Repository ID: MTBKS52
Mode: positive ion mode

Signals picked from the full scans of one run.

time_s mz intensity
584 101.504 3.0e0
584 184.991 2.2e1
584 102.508 3.0e0
585 115.969 1.7e1
585 185.988 3.0e0
585 275.202 4.1e0
585 203.981 2.0e0
586 147.973 5.1e0
586 113.515 2.0e0
587 111.518 1.7e1
587 101.008 5.1e0
587 139.989 2.9e1
587 183.085 9.1e0
587 178.995 4.1e0
588 113.019 1.3e1
588 199.992 6.1e0
588 127.966 6.1e0
589 101.508 7.1e0
590 110.527 3.5e0
590 111.519 2.0e1
591 101.068 7.1e0
591 236.940 6.1e0
591 110.960 3.0e0
591 113.014 1.2e1
592 165.983 5.7e0
592 111.984 2.2e1
593 169.980 2.0e1
593 241.890 3.4e1
593 112.519 1.6e1
593 130.008 9.1e0
593 102.089 8.1e0
593 153.124 3.0e0
594 115.967 2.5e1
594 167.988 5.1e0
595 415.216 1.4e1
595 110.019 3.6e1
596 446.256 9.7e0
596 147.967 6.1e0
597 139.990 2.5e1
597 102.008 4.1e0
597 415.225 1.8e1
597 131.966 5.1e0
597 253.913 3.0e0
598 100.013 9.1e0
598 101.013 3.0e0
598 241.891 2.1e1
598 114.967 7.1e0
599 117.939 7.8e0
599 113.515 2.0e0
600 415.220 1.5e1
600 172.001 1.4e1
600 101.071 1.0e1
600 169.985 1.5e1
600 117.962 1.0e1
600 110.519 6.9e0
601 159.965 1.6e1
601 101.505 5.1e0
601 112.962 1.4e1
601 124.963 6.1e0
601 184.003 5.9e0
601 102.084 5.5e0
601 137.960 4.1e0
602 149.962 1.2e1
602 140.994 1.9e1
602 115.964 1.7e1
602 144.982 7.1e0
602 163.982 5.1e0
602 146.969 3.0e0
602 148.964 2.0e0
603 113.016 1.6e1
603 137.989 8.1e0
603 131.981 5.1e0
603 112.521 1.3e1
604 158.003 2.0e1
605 114.016 9.1e0
605 188.982 2.0e0
605 184.984 2.4e1
605 117.936 7.0e0
605 145.967 6.1e0
605 183.985 5.1e0
605 113.519 3.0e0
606 169.983 1.9e1
607 169.978 1.6e1
607 360.301 7.1e0
607 525.700 3.0e0
607 401.804 2.0e0
608 143.960 1.6e1
608 117.958 1.0e1
609 415.222 1.3e1
609 335.257 1.2e1
609 112.969 1.0e1
609 100.013 9.1e0
609 702.337 3.0e0
609 515.325 6.1e0
610 139.992 3.2e1
610 182.988 1.8e1
610 346.306 1.3e1
610 116.974 5.1e0
610 241.887 2.6e1
610 659.363 1.9e1
611 112.958 1.5e1
611 101.506 4.1e0
611 111.987 2.0e1
611 115.965 1.9e1
611 243.884 6.1e0
611 282.907 5.8e0
611 101.069 5.1e0
612 694.413 1.9e1
612 153.983 1.2e1
612 366.146 1.1e1
612 114.019 5.1e0
613 335.264 1.0e1
613 179.002 7.1e0
613 101.010 7.1e0
613 498.311 6.1e0
613 111.110 5.1e0
613 153.134 3.0e0
613 169.980 1.6e1
613 434.699 3.0e0
614 114.971 1.2e1
614 730.278 2.2e1
614 694.397 1.7e1
614 144.986 9.1e0
614 101.511 5.9e0
614 163.984 3.0e0
615 102.095 5.1e0
615 101.072 6.0e0
615 521.298 2.0e0
616 169.977 1.4e1
616 113.014 1.3e1
616 102.508 7.1e0
616 130.003 4.1e0
616 147.974 4.1e0
616 476.285 3.3e1
616 158.001 1.7e1
616 701.340 6.1e0
617 156.978 1.8e1
617 171.995 1.3e1
617 101.013 3.0e0
617 119.963 3.0e0
617 139.016 5.1e0
618 184.989 2.8e1
618 112.517 1.6e1
618 520.669 4.1e0
618 100.012 1.0e1
618 117.938 4.1e0
619 730.302 1.9e1
619 568.226 4.1e0
619 170.971 4.1e0
619 191.182 4.1e0
621 143.965 2.2e1
621 154.996 1.9e1
621 171.998 1.2e1
621 273.170 3.0e0
621 102.507 2.0e0
621 176.976 8.1e0
622 519.328 2.9e1
622 114.972 1.1e1
622 127.966 3.0e0
622 731.285 1.5e1
622 182.981 1.4e1
622 147.967 6.1e0
622 155.998 4.1e0
623 346.308 1.0e1
623 142.993 8.9e0
623 111.118 8.1e0
624 151.102 3.0e0
624 110.019 3.6e1
624 242.893 6.9e0
624 278.226 4.1e0
625 659.366 1.8e1
625 135.113 5.1e0
625 125.990 3.0e0
625 648.223 4.1e0
625 274.872 3.0e0
626 111.984 2.3e1
626 515.310 6.1e0
626 335.260 2.8e1
626 158.003 1.4e1
626 732.302 8.1e0
626 102.004 3.2e0
626 124.954 3.0e0
627 571.249 9.1e0
627 101.013 7.7e0
627 155.985 5.1e0
627 261.222 2.0e1
627 498.315 1.1e1
627 236.942 8.1e0
627 520.339 7.7e0
627 390.316 7.1e0
627 540.295 4.1e0
628 368.149 1.4e1
628 153.994 9.1e0
628 101.515 3.0e0
628 184.984 2.3e1
628 306.879 3.4e0
629 143.958 2.2e1
629 142.982 9.1e0
630 185.985 1.0e1
630 139.989 3.5e1
631 158.003 1.7e1
631 109.519 5.1e0
631 695.421 1.2e1
631 114.969 7.1e0
631 278.901 3.0e0
632 112.963 1.6e1
632 659.377 2.1e1
632 367.658 8.1e0
632 153.989 6.4e0
633 699.359 2.9e1
633 336.276 6.1e0
633 412.214 5.1e0
633 109.025 4.1e0
633 369.150 3.0e0
633 391.331 3.0e0
633 354.279 2.7e1
633 145.955 1.1e1
634 117.963 1.2e1
634 129.959 6.1e0
635 139.989 3.5e1
635 143.039 2.0e0
635 184.988 2.5e1
636 112.520 1.7e1
636 114.972 1.0e1
636 163.997 6.1e0
637 144.979 6.1e0
637 260.894 5.1e0
638 699.347 1.8e1
638 153.002 4.1e0
638 137.953 3.0e0
639 112.085 3.0e0
639 143.966 2.3e1
639 158.000 1.5e1
639 243.887 9.1e0
639 143.037 5.1e0
639 289.927 2.0e0
640 111.983 1.4e1
640 102.034 5.1e0
641 520.276 2.9e1
641 115.968 2.0e1
641 303.887 6.1e0
641 102.136 5.1e0
642 139.994 2.5e1
642 114.016 4.1e0
642 283.932 3.0e0
642 367.153 1.3e1
643 244.896 2.0e0
643 218.000 2.0e0
643 497.310 9.1e0
643 101.009 6.1e0
643 520.482 2.0e0
644 113.016 1.7e1
644 154.986 1.4e1
644 158.012 1.2e1
644 184.984 2.2e1
644 130.006 8.1e0
644 165.987 7.7e0
644 415.195 3.0e0
645 241.889 2.3e1
645 102.131 8.1e0
645 178.994 4.1e0
645 244.896 2.0e0
646 112.962 1.2e1
646 101.071 8.1e0
646 100.012 5.1e0
646 699.366 2.6e1
646 145.936 1.8e1
646 140.995 1.6e1
646 110.522 7.1e0
646 101.506 6.1e0
647 124.960 9.1e0
647 515.321 5.1e0
647 128.951 3.6e1
647 102.092 5.9e0
647 102.013 3.0e0
648 117.933 4.1e0
648 112.110 3.0e0
648 135.121 3.0e0
648 455.228 2.0e0
649 111.522 3.0e1
649 519.330 2.8e1
649 111.983 1.7e1
649 165.988 9.1e0
649 102.009 4.1e0
649 515.340 4.1e0
650 128.955 3.1e1
650 184.988 2.2e1
650 109.018 5.1e0
650 112.957 1.2e1
650 124.967 4.1e0
651 476.281 3.6e1
651 297.086 3.0e0
651 130.967 3.6e1
651 154.997 1.3e1
651 100.012 1.2e1
651 109.521 4.1e0
651 149.013 3.0e0
652 101.510 6.1e0
652 282.913 5.7e0
652 110.521 9.1e0
653 158.003 1.8e1
653 130.006 9.1e0
653 272.909 2.0e0
653 115.965 2.1e1
653 144.985 9.1e0
653 262.865 4.3e0
653 116.976 3.0e0
654 143.966 1.5e1
654 148.966 4.1e0
654 100.958 3.0e0
655 303.889 1.0e1
656 114.968 1.3e1
656 348.140 5.1e0
656 109.518 7.1e0
656 167.980 6.6e0
657 184.991 2.6e1
657 558.170 1.1e1
657 140.950 7.3e0
657 100.509 3.4e1
658 113.017 1.7e1
658 139.985 3.2e1
659 145.975 8.9e0
659 163.987 7.1e0
659 109.015 4.1e0
659 520.270 1.1e1
659 100.013 9.0e0
659 101.965 5.1e0
660 199.985 5.1e0
661 334.250 1.5e1
661 158.001 1.3e1
661 112.960 1.2e1
661 127.967 3.0e0
661 182.983 2.2e1
661 117.960 1.0e1
661 101.010 6.1e0
662 114.019 6.1e0
662 335.264 4.1e0
662 102.087 4.1e0
662 103.960 3.0e0
663 139.989 3.4e1
663 479.296 1.9e1
663 130.004 9.1e0
663 101.072 6.1e0
663 143.964 2.2e1
663 153.987 8.5e0
663 313.914 6.1e0
663 100.963 3.0e0
664 144.984 8.1e0
664 201.009 7.1e0
664 117.931 5.1e0
664 130.970 3.0e1
664 115.963 1.9e1
664 353.128 2.0e0
665 112.955 1.2e1
665 117.957 8.1e0
666 169.976 1.3e1
666 102.100 3.0e0
666 141.992 1.2e1
667 101.065 5.4e0
667 109.024 4.1e0
667 480.284 3.0e0
668 154.999 1.8e1
668 201.002 8.3e0
668 155.973 4.1e0
668 102.500 3.0e0
668 174.962 2.0e0
669 579.278 2.8e1
669 112.521 2.0e1
669 159.966 1.5e1
669 112.963 1.3e1
669 579.290 3.0e1
669 124.959 8.1e0
669 171.150 4.1e0
670 130.969 3.2e1
670 111.522 2.7e1
670 561.271 1.0e1
670 595.297 4.3e0
671 115.963 1.9e1
671 100.011 1.2e1
672 101.509 8.1e0
672 287.879 3.0e0
673 111.981 1.7e1
673 158.000 1.1e1
673 101.070 7.8e0
673 284.906 6.3e0
673 130.014 6.1e0
673 128.955 3.3e1
673 353.270 2.7e1
673 140.960 1.0e1
673 135.119 3.0e0
674 287.132 2.0e0
674 337.278 9.1e0
674 488.265 8.1e0
674 102.094 3.0e0
674 108.962 3.0e0
675 638.175 3.0e0
675 112.191 3.0e0
675 102.128 8.1e0
675 243.886 8.1e0
675 145.930 4.4e0
